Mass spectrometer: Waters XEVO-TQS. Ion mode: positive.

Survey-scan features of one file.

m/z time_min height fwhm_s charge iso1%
227.166 19.34 4.1e6 44 - -
279.970 19.34 3.9e6 16 - -
295.140 19.34 3.8e6 108 - -
280.162 19.34 3.8e6 63 - -
354.024 19.34 3.7e6 171 - -
274.530 19.34 3.2e6 22 - -
208.989 19.39 4.3e6 73 - -
191.771 19.39 4.0e6 165 - -
164.761 19.39 3.8e6 47 - -
279.842 19.44 4.3e6 22 - -
146.072 19.44 4.2e6 41 - -
210.205 19.44 4.0e6 38 - -
97.812 19.50 4.3e6 54 - -
227.230 19.50 4.1e6 16 - -
153.112 19.50 3.5e6 32 - -
126.998 19.55 4.3e6 35 - -
278.498 19.55 4.2e6 38 - -
200.156 19.55 4.1e6 19 - -
211.229 19.60 4.1e6 32 - -
223.710 19.60 4.1e6 28 - -
353.768 19.60 3.6e6 25 - -
209.693 19.65 4.1e6 89 - -
223.774 19.65 4.1e6 28 - -
192.795 19.65 4.0e6 25 - -
334.119 19.65 3.2e6 28 - -
150.360 19.71 4.1e6 32 - -
227.678 19.71 4.0e6 41 - -
165.529 19.71 4.0e6 47 - -
184.219 19.71 3.8e6 25 - -
109.973 19.71 3.6e6 35 - -
184.795 19.71 3.6e6 35 - -
199.772 19.76 4.2e6 16 - -
224.926 19.76 4.0e6 28 - -
312.677 19.76 4.0e6 32 - -
294.948 19.81 4.3e6 16 - -
208.861 19.81 3.7e6 19 - -
164.697 19.87 4.3e6 51 - -
151.000 19.87 3.9e6 25 - -
185.179 19.87 3.9e6 25 - -
305.316 19.87 3.6e6 28 - -
152.152 19.92 4.0e6 32 - -
118.165 19.92 3.9e6 41 - -
168.153 19.92 3.8e6 35 - -
167.897 19.92 3.8e6 41 - -
118.037 19.92 3.6e6 28 - -
226.398 19.97 4.1e6 16 - -
194.844 20.02 4.1e6 54 - -
354.024 20.02 4.0e6 22 - -
190.811 20.02 4.0e6 32 - -
193.051 20.02 3.9e6 76 - -
151.960 20.02 3.7e6 32 - -
209.053 20.08 4.0e6 28 - -
163.033 20.08 3.7e6 28 - -
360.489 20.13 4.3e6 28 - -
167.065 20.13 4.3e6 44 - -
226.782 20.13 4.0e6 28 - -
152.920 20.13 3.8e6 25 - -
170.842 20.13 3.8e6 16 - -
191.131 20.13 3.6e6 44 - -
276.130 20.13 3.6e6 35 - -
367.849 20.23 3.6e6 16 - -
127.126 20.29 3.9e6 22 - -
127.190 20.29 3.6e6 22 - -
192.923 20.34 4.1e6 47 - -
167.129 20.34 4.0e6 57 - -
238.879 20.34 3.9e6 22 - -
279.970 20.34 3.8e6 25 - -
212.189 20.34 3.5e6 41 - -
200.156 20.34 3.4e6 22 - -
200.092 20.45 4.0e6 89 - -
152.856 20.45 3.8e6 32 - -
162.905 20.50 4.2e6 32 - -
208.861 20.50 4.1e6 57 - -
313.829 20.50 4.1e6 25 - -
223.902 20.50 3.9e6 32 - -
163.097 20.55 4.1e6 38 - -
314.021 20.55 4.0e6 32 - -
166.873 20.60 4.0e6 35 - -
113.941 20.60 3.7e6 28 - -
168.025 20.66 4.1e6 60 - -
192.219 20.66 4.1e6 35 - -
117.909 20.71 4.0e6 16 - -
280.098 20.71 3.8e6 51 - -
126.102 20.76 4.3e6 22 - -
151.960 20.76 4.0e6 22 - -
225.502 20.81 4.1e6 32 - -
337.063 20.81 4.1e6 19 - -
295.012 20.87 3.8e6 32 - -
252.832 20.97 4.0e6 25 - -
145.304 21.13 4.2e6 32 - -
114.197 21.13 4.1e6 28 - -
336.871 21.13 3.6e6 19 - -
208.989 21.18 4.1e6 25 - -
192.091 21.18 3.8e6 19 - -
195.164 21.18 3.6e6 38 - -
337.063 21.24 4.2e6 25 - -
279.842 21.24 4.0e6 28 - -
181.595 21.24 3.9e6 32 - -
313.253 21.29 4.0e6 32 - -
114.005 21.45 4.0e6 19 - -
102.228 21.45 4.0e6 22 - -
216.733 21.45 3.8e6 19 - -
314.085 21.50 4.0e6 123 - -
167.129 21.55 4.1e6 25 - -
294.948 21.55 4.0e6 32 - -
127.126 21.61 4.2e6 22 - -
126.870 21.76 4.0e6 57 - -
139.287 21.82 4.1e6 35 - -
202.588 21.82 4.1e6 19 - -
167.705 21.92 4.1e6 44 - -
203.228 22.03 4.0e6 60 - -
146.200 22.08 4.3e6 44 - -
226.974 22.13 4.0e6 22 - -
126.934 22.19 3.5e6 25 - -
210.205 22.24 4.3e6 32 - -
309.541 22.34 3.9e6 28 - -
142.743 22.66 3.8e6 22 - -
164.569 22.92 4.1e6 28 - -
336.935 22.98 4.2e6 28 - -
167.641 22.98 4.0e6 22 - -
168.089 23.03 4.0e6 22 - -
360.169 23.08 4.1e6 63 - -
147.224 23.19 4.2e6 25 - -
363.881 23.24 4.0e6 28 - -
176.986 23.24 3.9e6 28 - -
344.936 23.45 4.2e6 28 - -
97.556 23.50 3.9e6 25 - -
368.041 23.61 4.3e6 38 - -
125.270 23.61 4.1e6 22 - -
143.960 23.61 4.1e6 82 - -
216.733 23.61 4.0e6 13 - -
275.106 23.61 3.8e6 44 - -
216.669 23.66 4.3e6 19 - -
360.105 23.71 4.1e6 51 - -
363.817 23.71 3.8e6 38 - -
207.005 23.77 4.0e6 19 - -
101.716 23.82 4.1e6 60 - -
303.844 23.87 4.3e6 25 - -
175.194 23.87 4.3e6 41 - -
143.896 24.03 4.0e6 28 - -
278.626 24.08 4.3e6 28 - -
145.880 24.14 3.9e6 28 - -
98.260 24.19 4.1e6 51 - -
360.169 24.19 3.6e6 32 - -
209.949 24.24 4.3e6 44 - -
124.950 24.24 4.0e6 25 - -
207.069 24.24 3.8e6 25 - -
274.914 24.24 3.5e6 22 - -
304.740 24.29 3.9e6 22 - -
158.873 24.35 4.3e6 60 - -
150.104 24.35 4.2e6 22 - -
305.124 24.35 4.1e6 41 - -
344.808 24.35 3.7e6 16 - -
228.766 24.40 4.1e6 19 - -
147.224 24.51 3.5e6 25 - -
144.024 24.56 4.1e6 22 - -
